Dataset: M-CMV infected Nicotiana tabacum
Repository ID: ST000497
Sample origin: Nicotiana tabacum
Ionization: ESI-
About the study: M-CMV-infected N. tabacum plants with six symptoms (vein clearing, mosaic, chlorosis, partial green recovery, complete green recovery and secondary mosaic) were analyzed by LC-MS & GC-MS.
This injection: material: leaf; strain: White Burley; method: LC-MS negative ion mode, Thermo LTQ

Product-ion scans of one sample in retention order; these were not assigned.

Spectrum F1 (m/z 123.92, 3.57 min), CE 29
strong (>30%): 123.93 79.78 61.79
medium (5-30%): 104.89 79.08

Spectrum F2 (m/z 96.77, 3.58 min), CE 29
strong (>30%): 96.77
weak (<5%): 52.70

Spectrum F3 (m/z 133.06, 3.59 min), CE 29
strong (>30%): 132.90
weak (<5%): 114.82 100.95 88.77 87.88

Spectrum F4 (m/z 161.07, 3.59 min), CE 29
strong (>30%): 132.79 130.89 116.81
medium (5-30%): 160.83 142.96 129.77 114.91 112.79 100.83 96.87 88.67 82.61 72.86 58.69

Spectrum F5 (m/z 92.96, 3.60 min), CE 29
strong (>30%): 92.67
medium (5-30%): 91.83

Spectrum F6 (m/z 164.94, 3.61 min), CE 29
strong (>30%): 165.11 149.02 146.84 136.84 132.82 120.98
medium (5-30%): 147.97 135.73 117.98 101.89 100.80 92.88 74.71 73.77

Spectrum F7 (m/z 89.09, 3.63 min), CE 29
strong (>30%): 88.76
medium (5-30%): 87.73

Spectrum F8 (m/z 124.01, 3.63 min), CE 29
strong (>30%): 123.90 79.65 61.81
medium (5-30%): 104.98 90.75

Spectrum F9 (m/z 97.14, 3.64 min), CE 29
strong (>30%): 96.75
weak (<5%): 52.71

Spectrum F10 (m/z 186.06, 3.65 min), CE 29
strong (>30%): 168.05 166.95 165.89 148.06 146.95 140.91 124.96 123.95
medium (5-30%): 122.94 121.61 115.85 92.93 91.92 90.98

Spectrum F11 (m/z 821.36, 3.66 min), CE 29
strong (>30%): 698.18
medium (5-30%): 803.33 789.39
weak (<5%): 666.41

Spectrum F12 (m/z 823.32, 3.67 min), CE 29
strong (>30%): 699.30 698.37
medium (5-30%): 789.46
weak (<5%): 803.35
